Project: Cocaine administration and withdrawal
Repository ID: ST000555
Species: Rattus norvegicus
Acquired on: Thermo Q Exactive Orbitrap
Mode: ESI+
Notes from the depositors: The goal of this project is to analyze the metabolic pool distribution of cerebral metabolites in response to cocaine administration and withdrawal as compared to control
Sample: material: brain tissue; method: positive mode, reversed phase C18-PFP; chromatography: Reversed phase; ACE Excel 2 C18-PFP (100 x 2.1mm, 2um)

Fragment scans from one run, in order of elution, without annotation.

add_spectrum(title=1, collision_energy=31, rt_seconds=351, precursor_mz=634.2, peakList=[(313.3, 61), (393.5, 57), (394.7, 55), (395.3, 999), (396.4, 207), (412.2, 59), (412.9, 216), (413.8, 62), (492.4, 105), (493.5, 53), (591.4, 51), (600.3, 63), (601.5, 182), (602.7, 84), (614.8, 104), (615.6, 146), (616.4, 156), (617.5, 116)])

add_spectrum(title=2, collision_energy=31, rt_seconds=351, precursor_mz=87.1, peakList=[(55.1, 999), (57.1, 68), (69.1, 455)])

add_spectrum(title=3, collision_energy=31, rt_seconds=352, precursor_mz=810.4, peakList=[(288.2, 89), (289.0, 999), (359.7, 89), (360.9, 489), (431.2, 46), (431.8, 68), (432.9, 589), (504.1, 165), (505.1, 384), (576.7, 190), (577.3, 164), (648.3, 94), (649.1, 228), (720.2, 33), (721.2, 120), (749.4, 89), (792.5, 191), (793.2, 736)])

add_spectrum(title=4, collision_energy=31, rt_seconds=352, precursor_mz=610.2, peakList=[(267.0, 33), (281.2, 21), (327.3, 80), (355.1, 228), (560.4, 43), (575.5, 39), (576.6, 25), (577.5, 35), (579.3, 26), (591.0, 80), (592.2, 999), (593.2, 83)])

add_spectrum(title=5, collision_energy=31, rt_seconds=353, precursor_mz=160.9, peakList=[(117.1, 49), (128.1, 51), (129.1, 999), (142.1, 24), (143.0, 60)])

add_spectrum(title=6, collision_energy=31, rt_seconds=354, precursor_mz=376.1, peakList=[(358.5, 140), (359.1, 999)])

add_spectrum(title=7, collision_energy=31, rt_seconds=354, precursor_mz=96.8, peakList=[(55.1, 999), (69.3, 184), (79.3, 314), (97.0, 220)])

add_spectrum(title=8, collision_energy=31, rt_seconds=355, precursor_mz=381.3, peakList=[(200.2, 230), (267.1, 116), (271.3, 178), (288.2, 141), (305.7, 236), (321.1, 180), (322.1, 132), (333.2, 114), (335.0, 224), (339.1, 370), (344.7, 154), (348.5, 292), (349.2, 781), (350.2, 147), (357.4, 122), (361.2, 127), (363.3, 999), (364.5, 230)])

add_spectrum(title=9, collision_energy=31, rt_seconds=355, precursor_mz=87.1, peakList=[(55.1, 999), (57.2, 94), (69.1, 543), (87.1, 24)])

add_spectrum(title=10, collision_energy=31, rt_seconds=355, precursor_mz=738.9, peakList=[(289.0, 404), (361.0, 157), (433.0, 229), (505.1, 211), (577.0, 99), (597.4, 225), (643.8, 143), (649.0, 158), (695.3, 985), (696.4, 323), (703.4, 100), (705.3, 269), (706.5, 225), (707.4, 345), (710.3, 118), (719.6, 129), (720.3, 269), (721.1, 999)])

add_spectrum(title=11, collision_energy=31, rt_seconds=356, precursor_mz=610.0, peakList=[(355.1, 54), (560.4, 78), (577.4, 28), (591.4, 545), (592.2, 999)])

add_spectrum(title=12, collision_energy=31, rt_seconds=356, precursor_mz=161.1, peakList=[(117.1, 26), (129.0, 999), (143.0, 20)])

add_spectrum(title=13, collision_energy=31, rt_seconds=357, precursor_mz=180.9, peakList=[(116.1, 55), (132.2, 46), (133.1, 614), (134.1, 999), (135.1, 204), (138.1, 28), (148.1, 25), (149.0, 121), (151.1, 27), (161.0, 25), (162.0, 49), (163.1, 162), (164.1, 27)])

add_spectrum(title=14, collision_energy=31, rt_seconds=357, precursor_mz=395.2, peakList=[(153.2, 999), (264.0, 32), (264.8, 186)])

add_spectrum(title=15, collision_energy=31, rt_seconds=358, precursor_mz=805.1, peakList=[(409.5, 474), (435.6, 372), (523.3, 481), (529.2, 352), (553.2, 411), (686.1, 413), (730.4, 336), (743.5, 431), (744.5, 876), (747.3, 517), (770.7, 481), (771.6, 536), (772.2, 539), (772.9, 426), (773.7, 749), (785.5, 496), (786.3, 673), (787.5, 999)])

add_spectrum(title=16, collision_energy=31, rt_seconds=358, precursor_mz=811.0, peakList=[(417.3, 999)])

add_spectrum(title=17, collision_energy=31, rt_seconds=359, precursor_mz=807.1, peakList=[(495.5, 478), (537.2, 500), (542.9, 574), (567.3, 270), (608.2, 261), (609.6, 409), (717.6, 250), (719.6, 417), (734.6, 238), (759.3, 368), (774.0, 629), (776.0, 591), (777.7, 592), (779.1, 240), (782.1, 253), (786.2, 245), (787.9, 505), (789.2, 999)])

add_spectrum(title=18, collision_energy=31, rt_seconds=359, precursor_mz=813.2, peakList=[(417.3, 999), (418.3, 224)])

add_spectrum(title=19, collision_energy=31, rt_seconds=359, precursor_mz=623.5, peakList=[(314.0, 53), (370.1, 162), (370.8, 37), (424.6, 36), (426.3, 999), (453.1, 27), (475.1, 37), (587.2, 48)])

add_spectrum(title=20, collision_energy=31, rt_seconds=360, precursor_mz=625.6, peakList=[(314.3, 35), (315.1, 41), (315.9, 40), (370.4, 108), (371.3, 153), (372.3, 85), (426.6, 685), (427.4, 999), (428.3, 410), (429.8, 21), (589.3, 27)])

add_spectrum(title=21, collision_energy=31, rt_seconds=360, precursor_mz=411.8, peakList=[(199.2, 275), (299.2, 286), (343.0, 300), (345.5, 417), (346.5, 271), (350.3, 342), (350.9, 616), (353.2, 295), (365.3, 262), (366.2, 278), (367.1, 934), (368.9, 999), (378.9, 994), (381.1, 262), (384.5, 638), (401.2, 309), (411.4, 262), (412.2, 347)])

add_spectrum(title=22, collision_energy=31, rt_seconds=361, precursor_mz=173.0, peakList=[(141.0, 999)])

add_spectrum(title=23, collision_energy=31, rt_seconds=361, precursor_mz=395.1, peakList=[(153.1, 999), (264.2, 59), (265.0, 162)])

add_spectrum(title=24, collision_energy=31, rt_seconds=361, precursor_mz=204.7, peakList=[(149.1, 25), (159.3, 25), (160.2, 83), (160.9, 999), (162.1, 33), (163.1, 34), (170.0, 110), (172.0, 31), (173.0, 137), (176.2, 26), (177.0, 38), (179.0, 242), (186.0, 43), (187.1, 336), (187.9, 29), (204.9, 26)])

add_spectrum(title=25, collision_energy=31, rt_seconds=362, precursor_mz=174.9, peakList=[(142.2, 26), (143.1, 999)])

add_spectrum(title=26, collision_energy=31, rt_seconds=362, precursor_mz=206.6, peakList=[(97.0, 75), (135.0, 93), (147.9, 82), (151.1, 128), (161.0, 273), (162.0, 263), (163.1, 592), (165.1, 120), (173.9, 955), (175.1, 999), (177.0, 528), (179.0, 374), (188.3, 147), (189.2, 291), (191.9, 81), (193.1, 82), (195.0, 151), (206.9, 82)])

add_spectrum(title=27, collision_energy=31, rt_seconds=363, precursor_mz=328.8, peakList=[(296.7, 999), (313.8, 29), (314.6, 72)])

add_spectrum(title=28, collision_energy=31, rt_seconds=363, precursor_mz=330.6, peakList=[(296.9, 31), (297.9, 413), (298.8, 999), (315.8, 57), (316.6, 84)])

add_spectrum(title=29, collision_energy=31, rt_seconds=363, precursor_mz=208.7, peakList=[(99.1, 106), (139.2, 197), (149.2, 83), (163.1, 195), (164.1, 166), (165.0, 222), (167.1, 249), (176.0, 442), (177.0, 999), (179.1, 911), (181.2, 125), (189.1, 123), (190.2, 280), (191.1, 392), (192.0, 85), (194.2, 72), (195.0, 197), (209.1, 77)])

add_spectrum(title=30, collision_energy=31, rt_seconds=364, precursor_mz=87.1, peakList=[(55.2, 999), (57.1, 67), (69.1, 483), (87.1, 27)])

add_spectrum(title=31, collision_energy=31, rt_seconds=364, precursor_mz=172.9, peakList=[(141.0, 999)])

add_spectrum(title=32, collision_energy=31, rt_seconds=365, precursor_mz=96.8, peakList=[(55.1, 605), (69.2, 999), (96.7, 750)])

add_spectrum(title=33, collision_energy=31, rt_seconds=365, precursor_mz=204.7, peakList=[(60.2, 27), (126.2, 25), (157.9, 87), (159.1, 30), (160.2, 125), (161.0, 999), (162.1, 32), (163.0, 25), (169.1, 72), (170.1, 124), (172.0, 165), (173.0, 78), (176.0, 33), (177.1, 48), (179.0, 256), (186.1, 179), (187.1, 676), (188.1, 30)])

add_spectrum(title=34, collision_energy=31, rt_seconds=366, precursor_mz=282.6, peakList=[(153.1, 290), (176.9, 124), (207.2, 74), (211.1, 82), (222.9, 204), (236.1, 172), (237.0, 366), (238.0, 155), (239.1, 277), (247.3, 120), (250.0, 568), (251.0, 999), (253.0, 92), (254.8, 87), (264.3, 267), (265.1, 946), (267.0, 125), (268.8, 140)])

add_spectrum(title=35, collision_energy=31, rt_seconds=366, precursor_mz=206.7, peakList=[(151.1, 33), (160.0, 30), (161.0, 49), (162.1, 36), (163.1, 79), (173.9, 999), (175.0, 75), (177.0, 72), (179.0, 66), (188.1, 80), (189.1, 90), (191.1, 97), (191.9, 68), (195.1, 23)])

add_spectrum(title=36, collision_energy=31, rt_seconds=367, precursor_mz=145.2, peakList=[(85.1, 999), (86.2, 74), (101.0, 173), (103.1, 54), (127.1, 433)])

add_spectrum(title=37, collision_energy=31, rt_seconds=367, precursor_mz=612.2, peakList=[(311.2, 200), (312.4, 111), (313.3, 47), (314.4, 35), (339.2, 277), (340.4, 202), (355.0, 80), (356.1, 83), (357.0, 28), (561.5, 35), (565.3, 34), (575.5, 70), (576.5, 282), (579.4, 46), (592.5, 124), (593.4, 947), (594.3, 999), (599.6, 49)])

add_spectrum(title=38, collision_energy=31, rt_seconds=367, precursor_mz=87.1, peakList=[(55.1, 999), (57.2, 107), (69.1, 401)])

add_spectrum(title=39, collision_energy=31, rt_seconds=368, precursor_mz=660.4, peakList=[(203.2, 25), (269.3, 125), (287.2, 258), (337.2, 31), (339.3, 999), (347.3, 48), (361.3, 189), (613.4, 23), (624.3, 50), (625.6, 218), (628.3, 25), (641.4, 51), (642.5, 199), (643.4, 843)])

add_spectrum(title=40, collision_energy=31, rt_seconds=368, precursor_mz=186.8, peakList=[(111.2, 106), (123.1, 175), (126.1, 84), (127.1, 88), (129.1, 47), (140.3, 73), (141.0, 83), (142.0, 79), (143.1, 117), (144.1, 49), (150.5, 52), (151.2, 70), (154.0, 190), (155.1, 572), (159.1, 62), (168.3, 382), (169.0, 999), (170.0, 78)])

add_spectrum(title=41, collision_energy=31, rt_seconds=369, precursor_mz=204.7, peakList=[(126.2, 26), (149.2, 29), (158.2, 64), (159.2, 28), (160.1, 91), (160.9, 999), (162.0, 30), (163.1, 42), (168.2, 30), (169.0, 70), (170.0, 166), (172.0, 183), (173.1, 81), (177.0, 81), (179.0, 330), (186.1, 393), (187.1, 639), (188.3, 28)])

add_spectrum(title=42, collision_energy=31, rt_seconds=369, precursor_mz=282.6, peakList=[(153.0, 210), (210.1, 100), (223.1, 201), (236.2, 199), (237.0, 335), (238.1, 149), (239.1, 180), (247.2, 181), (250.0, 705), (251.1, 668), (253.0, 157), (255.0, 107), (264.1, 336), (265.0, 999), (266.1, 141), (267.0, 104), (267.9, 121), (268.9, 127)])

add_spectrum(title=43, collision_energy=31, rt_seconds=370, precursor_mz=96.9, peakList=[(55.2, 999), (69.2, 848), (79.1, 155)])

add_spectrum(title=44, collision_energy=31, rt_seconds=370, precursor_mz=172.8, peakList=[(141.1, 999)])

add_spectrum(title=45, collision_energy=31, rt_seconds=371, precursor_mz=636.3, peakList=[(305.4, 271), (455.3, 337), (467.1, 250), (476.1, 367), (504.4, 263), (531.4, 313), (571.3, 301), (575.3, 675), (576.6, 277), (589.4, 373), (593.0, 247), (601.6, 330), (603.0, 982), (603.8, 659), (617.2, 999), (618.2, 985), (619.4, 532), (626.4, 262)])

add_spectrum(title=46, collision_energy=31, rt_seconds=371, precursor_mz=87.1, peakList=[(55.1, 999), (57.2, 109), (69.1, 438)])

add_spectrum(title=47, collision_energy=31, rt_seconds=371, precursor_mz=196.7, peakList=[(105.2, 43), (137.2, 71), (150.3, 47), (151.1, 83), (152.1, 64), (153.0, 107), (154.1, 93), (161.2, 33), (164.0, 495), (165.0, 205), (167.0, 999), (168.1, 50), (169.1, 68), (178.0, 311), (179.0, 374), (180.1, 38), (183.0, 78), (197.1, 35)])

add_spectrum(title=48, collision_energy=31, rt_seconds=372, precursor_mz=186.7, peakList=[(88.2, 89), (111.2, 133), (116.1, 98), (123.2, 110), (126.1, 110), (127.2, 106), (129.2, 115), (141.1, 135), (142.0, 141), (143.0, 540), (145.0, 82), (151.2, 83), (154.1, 221), (155.1, 959), (159.1, 210), (168.1, 364), (169.1, 999), (170.0, 99)])

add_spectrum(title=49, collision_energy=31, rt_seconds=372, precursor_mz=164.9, peakList=[(132.2, 62), (133.0, 999)])

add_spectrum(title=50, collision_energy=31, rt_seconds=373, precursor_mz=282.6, peakList=[(153.0, 999), (177.1, 179), (218.8, 144), (220.0, 202), (223.1, 321), (225.0, 117), (236.1, 184), (237.0, 423), (238.0, 154), (239.0, 341), (247.3, 141), (250.0, 775), (251.0, 897), (253.1, 182), (255.1, 169), (264.1, 337), (265.1, 830), (267.9, 149)])

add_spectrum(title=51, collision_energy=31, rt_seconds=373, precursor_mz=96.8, peakList=[(55.2, 999), (69.2, 223), (75.3, 210), (79.2, 684), (97.2, 242)])

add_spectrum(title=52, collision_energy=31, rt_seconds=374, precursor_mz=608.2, peakList=[(551.2, 61), (557.3, 53), (558.4, 116), (559.5, 31), (561.2, 42), (563.2, 27), (573.6, 35), (575.0, 137), (575.9, 61), (588.6, 75), (589.4, 387), (590.3, 999), (591.2, 244)])

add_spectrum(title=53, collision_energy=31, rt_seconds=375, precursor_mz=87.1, peakList=[(55.1, 999), (57.1, 67), (69.1, 462)])

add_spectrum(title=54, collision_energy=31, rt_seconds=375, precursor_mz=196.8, peakList=[(123.1, 66), (137.2, 166), (139.1, 58), (150.2, 60), (151.1, 138), (152.0, 151), (153.0, 241), (154.0, 195), (155.1, 74), (161.3, 115), (163.9, 576), (165.1, 269), (167.0, 999), (168.1, 185), (169.1, 143), (178.0, 382), (179.1, 659), (183.0, 144)])

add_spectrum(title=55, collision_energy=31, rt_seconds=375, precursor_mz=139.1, peakList=[(107.1, 699), (121.1, 999), (125.1, 133), (139.1, 130)])

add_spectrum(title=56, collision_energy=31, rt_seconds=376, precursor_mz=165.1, peakList=[(132.2, 36), (133.1, 999)])

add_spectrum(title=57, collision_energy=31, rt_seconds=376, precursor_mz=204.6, peakList=[(149.1, 42), (158.1, 72), (159.1, 92), (160.0, 110), (161.0, 999), (162.0, 47), (163.0, 37), (169.1, 61), (170.1, 70), (172.0, 230), (173.0, 154), (174.0, 45), (175.0, 120), (176.0, 52), (177.0, 107), (179.1, 235), (186.1, 393), (187.1, 467)])

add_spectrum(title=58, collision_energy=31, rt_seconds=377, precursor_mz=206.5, peakList=[(147.0, 22), (151.1, 22), (160.0, 21), (161.0, 63), (162.0, 48), (163.0, 53), (164.1, 27), (174.0, 999), (175.0, 65), (176.0, 51), (177.1, 53), (178.0, 28), (179.1, 39), (188.0, 181), (189.0, 101), (191.7, 127)])

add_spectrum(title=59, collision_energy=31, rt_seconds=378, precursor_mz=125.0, peakList=[(93.1, 116), (107.0, 999), (125.1, 100)])

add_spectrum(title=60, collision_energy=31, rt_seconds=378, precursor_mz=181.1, peakList=[(132.1, 27), (133.1, 530), (134.1, 896), (135.1, 237), (136.2, 21), (149.0, 999), (152.0, 36), (161.0, 23), (162.1, 48), (163.1, 49)])

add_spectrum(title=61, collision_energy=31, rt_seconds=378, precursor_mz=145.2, peakList=[(85.1, 281), (86.1, 21), (98.2, 27), (99.1, 226), (101.1, 41), (127.0, 999)])

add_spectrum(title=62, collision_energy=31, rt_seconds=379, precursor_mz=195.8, peakList=[(163.9, 999)])

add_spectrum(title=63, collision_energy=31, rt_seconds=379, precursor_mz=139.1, peakList=[(95.1, 20), (107.0, 587), (121.1, 999), (125.1, 115), (139.1, 124)])

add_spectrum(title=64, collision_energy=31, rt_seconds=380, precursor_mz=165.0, peakList=[(118.1, 96), (132.0, 459), (133.0, 999), (133.9, 249), (149.9, 27), (151.0, 21)])

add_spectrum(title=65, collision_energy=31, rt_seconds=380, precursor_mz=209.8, peakList=[(124.2, 23), (139.1, 122), (163.1, 101), (164.1, 84), (165.1, 55), (166.0, 52), (167.1, 144), (168.1, 29), (177.2, 205), (177.9, 999), (179.1, 77), (179.9, 127), (181.0, 77), (182.0, 119), (191.0, 135), (192.0, 152), (193.0, 57), (194.9, 33)])

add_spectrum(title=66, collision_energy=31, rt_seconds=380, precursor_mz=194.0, peakList=[(133.3, 68), (135.2, 78), (147.0, 405), (148.1, 91), (149.0, 954), (150.0, 143), (151.0, 67), (152.1, 79), (161.1, 218), (162.0, 999), (163.1, 138), (164.0, 74), (165.0, 340), (166.1, 120), (167.2, 74), (175.0, 312), (176.1, 133), (177.1, 71)])

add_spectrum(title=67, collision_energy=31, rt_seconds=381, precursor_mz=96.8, peakList=[(55.2, 411), (68.4, 287), (69.3, 454), (78.0, 22), (79.1, 999)])

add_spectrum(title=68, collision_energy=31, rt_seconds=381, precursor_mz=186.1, peakList=[(110.1, 458), (111.1, 46), (126.1, 49), (139.1, 66), (140.1, 72), (141.0, 46), (142.0, 28), (143.0, 84), (149.0, 31), (153.8, 999), (155.0, 43), (157.0, 93), (158.1, 41), (167.0, 438), (168.1, 151), (169.0, 174), (170.0, 53), (171.7, 52)])

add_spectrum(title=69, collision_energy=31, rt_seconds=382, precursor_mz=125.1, peakList=[(93.1, 114), (107.0, 999), (125.1, 99)])

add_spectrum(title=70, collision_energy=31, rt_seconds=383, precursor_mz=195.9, peakList=[(164.1, 999)])

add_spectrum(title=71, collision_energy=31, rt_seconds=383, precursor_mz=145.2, peakList=[(85.1, 282), (98.2, 32), (99.1, 241), (101.1, 58), (102.0, 38), (127.0, 999)])

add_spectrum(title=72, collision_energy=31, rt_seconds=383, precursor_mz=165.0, peakList=[(118.0, 107), (132.0, 452), (133.0, 999), (134.0, 273), (149.9, 30), (150.9, 20)])

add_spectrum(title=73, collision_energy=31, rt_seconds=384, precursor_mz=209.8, peakList=[(139.0, 63), (163.1, 54), (164.0, 63), (167.1, 47), (177.9, 999), (179.3, 24), (179.9, 40), (181.3, 23), (182.0, 35), (191.1, 42), (192.1, 48), (195.2, 23)])

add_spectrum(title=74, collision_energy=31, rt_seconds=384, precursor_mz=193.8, peakList=[(121.1, 44), (135.1, 42), (147.0, 346), (148.2, 91), (149.1, 726), (150.1, 56), (151.2, 29), (152.2, 48), (161.0, 287), (162.0, 999), (163.1, 47), (164.0, 48), (165.0, 245), (166.1, 77), (175.0, 443), (176.2, 94), (177.2, 43), (179.9, 40)])
